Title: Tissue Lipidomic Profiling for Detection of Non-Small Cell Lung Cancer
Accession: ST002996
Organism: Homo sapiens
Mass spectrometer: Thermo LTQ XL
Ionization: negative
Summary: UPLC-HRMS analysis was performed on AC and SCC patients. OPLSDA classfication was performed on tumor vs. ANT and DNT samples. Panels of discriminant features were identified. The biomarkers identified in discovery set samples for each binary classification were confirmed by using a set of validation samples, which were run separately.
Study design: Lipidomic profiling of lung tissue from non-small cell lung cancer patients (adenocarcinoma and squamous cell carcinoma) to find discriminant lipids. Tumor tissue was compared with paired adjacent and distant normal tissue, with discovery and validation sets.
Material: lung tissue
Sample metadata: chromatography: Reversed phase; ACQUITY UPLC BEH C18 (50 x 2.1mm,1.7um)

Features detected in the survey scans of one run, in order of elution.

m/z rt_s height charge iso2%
173.008 140 1.3e6 1 -
807.421 140 1.1e6 1 15
278.093 141 6.8e5 - -
217.048 142 2.9e6 1 32
455.319 142 2.1e6 1 4
803.509 142 1.0e6 1 -
404.105 143 1.9e6 1 -
547.366 143 1.4e6 1 7
832.535 148 1.6e6 1 -
858.551 153 1.1e6 - -
492.346 160 7.1e5 1 -
443.248 173 2.6e6 1 9
455.102 177 8.6e5 1 -
248.960 184 8.4e5 - -
803.509 188 9.1e5 1 -
810.494 188 6.6e5 1 -
377.086 189 1.7e6 1 32
752.488 189 1.2e6 1 -
794.498 189 1.1e6 1 -
493.336 189 1.1e6 1 -
217.048 191 8.4e6 1 33
465.304 191 7.8e6 1 5
126.904 191 7.2e6 - -
279.089 191 4.2e6 1 2
814.525 191 2.5e6 1 -
780.519 191 2.1e6 1 -
830.520 191 1.2e6 1 -
244.067 191 1.2e6 - -
770.498 191 1.1e6 1 -
128.009 191 9.7e5 - -
507.351 191 9.5e5 1 -
265.148 191 8.7e5 1 -
325.184 191 7.5e5 1 -
371.137 192 8.1e6 1 3
796.514 192 3.9e6 1 -
341.126 192 3.1e6 1 -
754.503 192 2.9e6 1 21
370.140 192 2.1e6 - -
778.503 192 1.7e6 1 -
249.078 192 1.2e6 1 -
805.524 192 1.0e6 1 21
278.093 192 9.9e5 - -
339.200 192 9.0e5 1 -
787.514 192 8.9e5 1 -
828.505 192 8.0e5 1 -
340.130 192 7.4e5 - -
815.488 194 7.9e5 1 -
490.357 194 7.4e5 1 -
158.974 194 7.0e5 - -
112.984 196 1.6e7 1 1
834.551 196 2.6e6 1 -
816.539 196 1.0e6 1 -
295.065 199 5.3e6 1 2
860.567 200 2.0e6 1 -
791.488 200 7.9e5 1 -
818.556 203 7.7e5 1 -
772.514 206 1.1e6 1 -
842.556 214 8.6e5 1 -
917.540 215 8.3e5 1 18
841.504 215 7.2e5 1 -
817.504 225 2.6e6 1 -
754.503 227 2.0e6 1 -
736.493 228 9.3e5 1 -
738.508 228 7.9e5 1 -
836.566 229 7.9e5 1 16
762.509 232 7.6e5 1 -
793.503 234 4.7e6 1 -
743.487 235 7.0e5 1 -
862.582 239 2.3e6 - -
769.503 244 1.0e7 1 13
863.586 245 1.1e6 1 -
844.571 246 7.1e5 1 -
843.519 247 7.7e5 1 -
886.582 248 7.3e5 1 -
881.519 259 1.0e6 1 16
819.519 263 4.7e6 1 -
857.519 270 8.8e5 1 16
719.535 272 7.1e6 1 11
722.499 274 1.9e6 1 10
754.503 279 8.5e5 1 -
745.551 280 1.0e7 1 12
799.533 282 9.3e5 - -
874.561 284 8.6e5 1 16
749.517 286 7.9e5 1 -
1151.707 291 1.5e6 1 20
953.598 298 1.5e6 - -
280.092 298 1.3e6 - -
249.078 298 1.0e6 - -
217.048 301 1.8e7 1 -
244.067 301 3.4e6 - -
961.586 301 1.2e6 - -
265.073 301 9.6e5 - -
771.519 303 4.9e8 1 14
745.503 303 6.7e7 1 11
795.518 303 5.3e7 1 -
371.136 303 1.2e7 1 4
1113.635 303 7.1e6 1 22
341.126 303 3.6e6 - -
370.140 303 3.4e6 - -
871.551 303 3.1e6 1 -
848.553 303 1.4e6 1 -
869.533 303 1.2e6 - -
846.537 303 1.2e6 - -
192.881 303 1.2e6 - -
248.960 303 1.0e6 - -
139.006 303 1.0e6 - -
561.227 303 9.7e5 - -
340.130 303 9.4e5 - -
756.482 303 7.9e5 - -
168.835 303 7.2e5 - -
793.503 304 3.0e7 1 -
907.534 304 4.6e6 1 -
806.498 304 3.9e6 - -
383.353 304 3.6e6 1 -
531.349 304 3.2e6 1 -
762.509 304 3.1e6 1 -
778.515 304 2.7e6 1 -
808.550 304 2.5e6 1 -
710.476 304 2.4e6 1 -
754.504 304 2.4e6 1 -
733.504 304 2.0e6 - -
611.390 304 1.9e6 1 -
901.545 304 1.5e6 1 -
706.467 304 1.2e6 - -
469.021 304 1.1e6 - -
731.487 304 7.5e5 - -
530.353 304 7.4e5 - -
817.504 304 7.4e5 - -
234.066 304 7.2e5 - -
170.832 304 7.2e5 - -
377.086 305 3.7e7 1 33
404.104 305 1.7e7 1 5
112.984 305 1.6e7 - -
881.519 305 1.6e7 1 -
782.534 305 1.6e7 1 21
786.509 305 6.7e6 1 25
766.539 305 6.2e6 1 17
743.487 305 6.1e6 1 -
850.560 305 5.7e6 1 21
575.412 305 4.9e6 1 -
455.102 305 4.6e6 1 -
738.509 305 3.4e6 1 -
792.554 305 1.7e6 - -
557.458 305 1.6e6 - -
426.125 305 1.4e6 - -
1087.622 305 1.4e6 - -
767.489 305 1.3e6 1 -
740.522 305 1.1e6 - -
207.067 305 1.0e6 - -
638.409 305 1.0e6 1 -
1137.634 305 8.7e5 1 -
531.174 305 8.3e5 - -
266.088 305 8.3e5 - -
206.972 305 8.2e5 - -
717.472 305 8.1e5 - -
565.433 305 7.9e5 - -
485.273 305 7.0e5 - -
181.071 306 5.4e7 1 1
387.114 306 3.8e7 1 3
341.109 306 3.4e7 1 3
819.518 306 3.0e7 1 -
807.503 306 1.7e7 1 10
128.009 306 1.3e7 - -
295.064 306 1.0e7 1 -
764.524 306 7.9e6 1 -
736.493 306 5.7e6 1 -
780.519 306 5.1e6 1 -
800.546 306 5.0e6 1 17
227.077 306 3.5e6 - -
690.508 306 3.1e6 1 -
814.524 306 2.8e6 1 16
832.513 306 2.7e6 - -
847.550 306 2.5e6 - -
757.503 306 2.3e6 1 -
163.060 306 2.2e6 - -
470.126 306 2.2e6 - -
235.063 306 2.1e6 - -
810.566 306 1.8e6 - -
845.533 306 1.7e6 - -
574.417 306 1.7e6 - -
831.503 306 1.6e6 - -
758.535 306 1.6e6 - -
563.228 306 1.4e6 - -
806.535 306 1.4e6 - -
742.546 306 1.4e6 1 -
843.519 306 1.3e6 - -
325.184 306 1.2e6 - -
917.540 306 1.2e6 1 -
146.045 306 9.9e5 - -
657.498 306 8.9e5 - -
559.473 306 8.2e5 - -
557.228 306 7.1e5 - -
677.552 306 6.9e5 - -
565.230 306 6.6e5 - -
857.519 307 3.6e8 1 15
790.539 307 1.3e6 - -
339.200 307 1.2e6 - -
560.228 307 1.1e6 - -
214.381 307 9.4e5 - -
231.931 308 5.7e6 - -
299.919 308 4.2e6 - -
187.941 308 1.7e6 - -
588.476 308 8.2e5 - -
178.977 308 6.8e5 - -
821.534 309 1.1e8 1 -
797.534 309 4.7e7 1 15
759.518 309 7.0e6 1 12
733.550 309 3.1e6 1 -
792.519 309 2.8e6 - -
732.483 309 1.9e6 - -
857.606 309 1.7e6 - -
265.148 309 1.5e6 - -
1163.651 309 1.2e6 1 -
734.507 309 1.1e6 - -
141.019 309 8.3e5 - -
1139.647 309 7.2e5 - -
883.535 311 1.6e8 1 17
693.472 311 2.2e7 1 11
219.045 311 5.6e6 - -
909.550 311 2.9e6 1 22
1035.586 311 1.1e6 - -
293.179 311 7.3e5 - -
782.498 313 6.2e6 1 14
111.007 313 2.2e6 - -
873.561 313 1.2e6 1 84
154.997 313 1.1e6 - -
173.008 315 1.3e7 1 -
126.904 315 1.1e7 - -
818.535 315 1.5e6 - -
265.056 315 6.8e5 - -
826.561 317 6.3e6 1 14
278.093 317 3.2e6 - -
325.078 317 1.8e6 - -
833.519 318 2.8e7 1 14
800.521 318 1.3e6 1 -
719.487 319 3.0e7 1 12
191.019 319 2.7e7 1 -
279.089 319 1.2e7 1 2
901.567 319 2.3e6 1 -
129.018 319 1.6e6 1 -
769.503 320 3.4e7 1 -
1111.620 320 7.9e5 1 -
132.019 320 7.1e5 - -
951.582 321 2.1e6 1 -
308.984 324 7.9e5 - -
381.085 325 8.4e5 1 -
977.598 325 8.4e5 1 -
763.561 331 8.5e5 1 -
825.556 331 8.3e5 - -
758.498 332 2.2e6 1 -
1087.620 337 6.6e5 1 -
927.583 338 1.2e6 1 -
850.561 340 4.1e6 1 27
776.523 344 2.2e6 1 14
738.509 344 1.4e6 1 13
953.598 344 7.7e5 1 17
112.984 351 3.8e6 - -
554.479 351 2.8e6 1 9
571.469 351 8.2e5 1 -
622.467 352 2.4e6 1 8
802.539 352 9.2e5 1 14
750.530 356 1.5e7 1 11
747.567 357 1.0e8 1 12
747.518 357 3.2e7 1 12
784.513 357 3.2e6 1 11
721.503 357 2.8e6 1 11
687.543 357 2.4e6 1 15
871.533 357 2.4e6 1 16
815.554 359 1.1e6 1 14
580.495 362 7.5e6 1 9
764.523 362 1.9e6 1 -
869.555 362 9.7e5 1 -
773.535 363 8.8e7 1 13
648.482 364 7.1e6 1 9
797.534 364 5.6e6 1 -
112.984 364 4.2e6 - -
597.485 364 1.7e6 1 11
570.466 364 1.4e6 1 30
733.504 364 1.0e6 1 -
799.549 366 2.8e6 1 -
906.617 366 1.8e6 1 20
790.539 366 8.4e5 1 -
826.561 367 3.5e7 1 -
762.508 367 3.7e6 1 -
112.984 371 4.9e6 - -
720.497 372 1.9e6 - -
776.546 373 1.9e7 1 12
852.576 373 8.3e6 1 17
788.523 373 1.2e6 1 -
909.550 374 1.9e6 1 -
112.984 375 5.2e6 - -
295.064 375 1.0e6 - -
834.530 383 1.6e7 - -
659.514 383 6.8e5 1 14
802.562 384 7.3e7 1 13
759.520 385 8.7e5 - -
821.533 387 1.9e6 1 -
809.519 388 1.2e6 - -
744.565 390 7.7e5 1 -
835.534 391 1.4e7 1 13
823.549 391 1.4e6 1 -
828.577 392 1.6e7 1 16
820.550 392 8.3e5 - -
734.499 394 1.1e6 1 -
911.565 395 1.1e6 1 18
885.551 397 8.7e7 1 17
749.582 397 8.0e6 1 12
721.503 398 1.6e7 1 11
738.509 403 8.5e6 1 -
568.495 405 1.5e6 1 7
747.519 406 3.8e7 1 -
764.520 406 5.3e6 1 14
929.598 406 8.3e5 1 -
760.514 408 5.0e6 - -
810.567 410 8.5e6 1 -
764.551 411 1.0e6 1 -
797.534 412 4.3e6 1 -
761.516 412 2.3e6 - -
761.582 412 1.6e6 1 13
810.530 415 1.6e7 1 -
773.535 416 2.3e7 1 -
746.514 416 1.1e7 - -
836.583 416 1.4e6 1 -
861.551 418 1.4e7 1 16
790.564 419 1.4e6 1 17
840.576 419 8.6e5 1 15
772.529 422 1.7e6 - -
714.509 423 9.2e6 1 12
112.984 423 2.3e6 - -
740.524 429 1.1e7 1 13
812.582 430 7.3e6 1 -
838.597 432 6.1e6 1 14
786.567 432 2.4e6 1 -
816.576 439 1.6e6 1 16
112.984 443 2.9e6 - -
786.530 444 1.7e7 1 13
854.592 444 2.8e6 1 -
192.022 444 7.2e5 - -
878.592 445 1.2e6 1 -
112.984 450 2.8e6 - -
788.582 451 2.7e6 1 -
814.596 453 1.6e6 1 -
381.085 453 7.5e5 1 -
112.984 454 2.4e6 - -
279.089 455 1.0e6 1 -
126.904 458 1.1e6 - -
664.418 460 8.2e5 1 -
582.511 461 7.2e7 1 9
722.514 461 6.8e7 1 12
599.501 461 4.9e6 1 8
536.504 462 1.8e6 1 10
650.498 468 1.7e7 1 10
779.565 469 3.5e7 1 -
748.529 469 2.1e7 - -
572.482 469 4.6e6 1 29
904.593 469 9.6e5 1 18
778.562 473 7.5e7 - -
775.550 473 3.6e7 1 13
749.533 473 1.2e7 1 -
112.984 473 4.2e6 - -
887.565 474 5.1e6 1 15
608.526 474 1.1e6 - -
718.539 474 7.3e5 - -
744.520 476 2.9e6 1 -
842.556 476 1.3e6 1 21
735.519 476 8.4e5 - -
794.533 476 7.7e5 1 -
836.545 477 1.1e7 1 -
676.514 477 8.2e5 1 9
812.545 479 3.9e7 1 14
801.565 479 8.6e5 - -
775.598 481 4.4e6 1 -
751.542 481 9.3e5 - -
799.550 481 8.0e5 - -
800.548 481 7.6e5 - -
804.577 482 4.9e7 1 14
761.536 483 3.6e6 1 12
698.514 484 6.7e6 1 10
746.535 484 6.9e5 - -
854.592 485 1.3e7 1 15
913.582 488 2.3e6 1 18
790.539 488 2.3e6 1 -
725.533 488 1.7e6 1 7
801.614 489 7.3e5 1 20
838.595 496 6.8e5 - -
112.984 499 5.2e6 - -
838.561 500 1.6e7 1 17
857.607 500 6.8e5 1 -
830.593 505 3.5e7 1 15
112.984 505 5.6e6 - -
295.065 505 7.6e5 - -
652.514 508 3.0e6 1 9
863.566 512 1.2e7 1 -
584.527 512 4.7e6 1 9
792.580 512 1.1e6 1 -
762.530 513 1.4e6 - -
865.573 515 1.8e6 1 -
601.517 516 8.8e5 1 -
763.533 516 7.0e5 - -
690.509 517 8.3e5 1 -
